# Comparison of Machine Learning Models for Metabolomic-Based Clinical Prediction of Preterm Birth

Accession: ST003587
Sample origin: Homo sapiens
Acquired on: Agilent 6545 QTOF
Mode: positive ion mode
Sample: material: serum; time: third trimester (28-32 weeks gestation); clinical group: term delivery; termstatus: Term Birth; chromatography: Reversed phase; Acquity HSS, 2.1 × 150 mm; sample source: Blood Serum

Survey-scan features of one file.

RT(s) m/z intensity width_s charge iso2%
331 125.096 1.1e3 12 - -
331 516.281 1.0e3 3 2 -
331 268.085 8.5e2 3 - -
331 211.094 5.2e3 3 1 -
331 134.546 3.1e3 3 - -
331 491.245 1.5e3 4 1 -
332 191.115 7.8e2 8 - -
332 345.187 3.1e3 10 - -
332 497.307 8.4e2 5 - -
332 156.560 8.0e2 4 - -
332 567.333 2.4e3 7 1 -
332 215.127 1.8e3 4 - -
333 271.151 5.1e3 18 1 -
333 234.205 1.6e3 3 - -
333 216.195 1.0e3 3 - -
333 277.102 9.2e2 5 - -
333 233.137 8.7e2 3 - -
333 537.286 8.7e2 8 - -
333 176.104 8.7e2 3 - -
334 375.197 1.7e3 9 1 -
334 538.293 9.0e2 4 2 -
334 305.098 1.0e3 4 - -
334 268.152 1.0e3 3 - -
335 101.059 1.8e3 6 - -
335 160.991 4.0e3 3 - -
335 217.989 7.9e2 3 - -
335 202.017 2.1e3 3 - -
335 235.153 2.0e3 6 - -
335 208.034 1.2e3 3 - -
335 206.114 1.2e3 4 - -
335 137.054 7.5e2 5 - -
336 197.115 2.9e3 5 - -
336 231.170 1.3e3 4 - -
336 331.150 5.2e3 3 1 -
337 155.106 9.7e2 6 - -
337 285.166 3.7e3 4 1 9
337 205.083 1.9e3 10 - -
337 611.359 1.4e3 6 1 -
337 535.270 1.1e3 3 - -
337 208.130 1.9e3 9 - -
337 71.085 7.5e2 4 - -
338 271.114 3.8e3 5 - -
338 221.077 3.1e3 3 1 -
338 238.141 1.5e3 3 - -
338 444.314 8.4e2 8 - -
338 131.001 3.4e3 3 - -
338 275.079 3.3e3 3 1 -
338 217.081 3.0e3 5 1 -
338 210.102 2.7e3 3 2 -
338 292.069 1.3e3 4 - -
338 172.028 1.1e3 3 - -
338 191.128 1.0e3 4 - -
338 213.110 2.5e3 4 - -
338 135.554 2.3e3 4 - -
338 109.101 1.6e3 5 - -
338 99.080 1.5e3 3 - -
338 186.221 1.4e3 5 - -
338 188.000 9.3e2 4 - -
339 265.140 3.0e3 6 - -
339 307.150 1.6e3 8 1 -
339 263.124 1.2e3 20 - -
339 126.548 9.2e2 6 - -
339 167.118 5.9e3 4 1 -
339 177.088 2.1e3 7 - -
339 235.093 1.1e3 5 - -
339 419.223 2.0e3 9 1 -
339 162.091 7.5e2 3 - -
340 244.262 1.8e3 10 1 -
340 303.119 1.4e3 4 - -
340 191.031 9.8e2 3 - -
340 253.104 3.3e3 3 1 -
340 291.117 1.6e3 6 - -
340 235.130 1.6e3 4 - -
341 234.111 1.8e3 3 - -
341 267.119 2.5e3 13 1 -
341 311.145 4.4e3 4 1 -
341 339.185 9.4e2 7 - -
341 122.096 9.1e2 10 - -
342 198.148 3.6e3 3 1 -
342 199.094 7.9e2 11 - -
343 347.145 8.4e2 4 - -
343 239.125 2.8e3 5 1 -
343 224.185 1.4e3 3 - -
343 207.158 6.0e3 3 1 -
343 177.127 1.3e3 3 - -
343 281.171 7.9e2 4 - -
344 312.216 4.0e3 3 1 -
344 233.200 8.6e2 5 - -
344 139.111 7.9e2 6 - -
344 267.156 1.7e3 6 - -
344 176.071 1.1e3 3 - -
344 192.065 8.4e2 4 - -
344 278.174 7.7e2 3 - -
345 228.159 1.7e3 4 - -
345 242.247 1.6e3 7 - -
345 250.141 2.2e3 3 - -
345 325.161 9.7e2 12 - -
345 249.145 7.7e2 6 - -
346 224.125 5.8e3 3 1 -
346 309.226 2.2e3 7 1 -
346 253.140 2.2e3 11 - -
346 245.174 1.6e3 4 - -
346 355.125 2.1e3 3 1 -
346 463.249 1.6e3 9 1 -
346 393.178 1.4e3 5 - -
346 241.141 1.2e3 14 - -
346 301.118 1.1e3 4 - -
347 98.984 5.7e3 3 - -
347 174.090 1.6e3 5 - -
347 310.200 8.1e2 6 - -
347 210.112 3.2e3 3 1 -
347 397.145 1.2e3 6 - -
347 155.046 1.1e3 3 - -
347 246.094 1.3e3 4 - -
347 538.326 1.3e3 8 - -
347 273.166 8.5e2 4 - -
348 301.161 2.4e3 10 1 -
348 167.107 7.8e2 4 - -
348 537.323 6.0e3 8 - -
348 309.130 2.2e3 4 1 -
348 300.215 1.4e3 3 - -
349 238.141 4.0e3 3 - -
349 249.109 4.8e3 5 - -
349 200.128 4.3e3 3 1 -
349 507.275 1.3e3 9 - -
349 169.086 8.3e2 7 - -
350 287.145 3.3e3 10 - -
350 274.140 1.4e3 4 1 -
350 189.105 8.8e2 4 - -
350 269.099 2.6e3 5 1 -
350 206.115 1.5e3 4 - -
350 235.092 2.2e3 5 1 -
350 251.088 1.6e3 9 - -
350 136.056 1.5e3 4 - -
350 296.154 8.0e2 3 - -
351 172.028 4.1e3 5 - -
351 311.145 3.0e3 4 1 -
351 191.128 2.8e3 3 - -
351 291.119 2.0e3 4 1 -
351 155.038 1.7e3 4 - -
351 202.112 1.7e3 3 2 -
351 343.066 1.3e3 4 - -
351 112.990 1.1e3 5 - -
351 223.047 1.0e3 3 - -
351 291.051 8.5e2 4 - -
351 297.061 7.8e2 4 - -
351 327.141 7.5e2 4 - -
351 292.069 4.7e3 4 1 -
351 482.189 3.7e3 3 1 -
351 434.158 3.1e3 3 1 -
351 188.000 2.8e3 5 - -
351 247.085 2.7e3 3 - -
351 281.097 1.9e3 3 - -
351 218.087 1.7e3 3 2 -
351 212.097 1.7e3 3 - -
351 405.205 1.6e3 3 - -
351 229.078 1.4e3 4 - -
351 297.170 1.2e3 3 2 -
351 290.044 1.1e3 6 - -
351 321.122 1.1e3 3 - -
351 156.068 9.7e2 5 - -
351 337.092 9.6e2 3 - -
351 419.194 9.6e2 2 - -
351 99.080 6.0e3 5 - -
351 581.349 4.3e3 8 1 -
351 71.085 2.8e3 5 - -
351 237.109 2.2e3 8 1 -
352 161.064 2.0e3 6 2 -
352 86.517 1.2e3 4 - -
352 375.234 5.3e3 9 1 -
352 203.066 4.6e3 3 1 -
352 239.088 3.9e3 11 1 -
352 295.114 9.7e2 4 - -
352 289.147 8.4e2 3 - -
352 351.134 1.9e3 3 1 -
352 244.262 1.6e3 4 - -
353 194.088 1.7e3 3 2 -
353 141.091 9.7e2 4 - -
353 387.167 8.8e2 3 - -
353 329.192 5.1e3 6 1 -
353 241.104 2.4e3 4 - -
353 378.110 2.1e3 3 1 -
353 400.092 1.6e3 3 1 -
353 263.129 1.1e3 3 - -
353 119.541 8.6e2 3 - -
353 283.151 2.8e3 4 1 -
353 367.134 8.0e2 4 - -
354 259.151 3.3e3 3 1 -
354 179.598 1.3e3 2 - -
354 105.052 1.3e3 4 - -
354 214.075 7.8e2 3 - -
355 551.302 1.2e3 8 - -
355 305.135 9.6e2 4 - -
355 233.114 7.6e2 5 - -
355 299.145 1.2e3 15 - -
355 363.272 9.4e2 3 - -
355 285.130 9.0e2 5 - -
356 229.141 5.9e3 3 1 -
356 161.096 1.1e3 3 - -
356 355.125 1.3e3 4 1 -
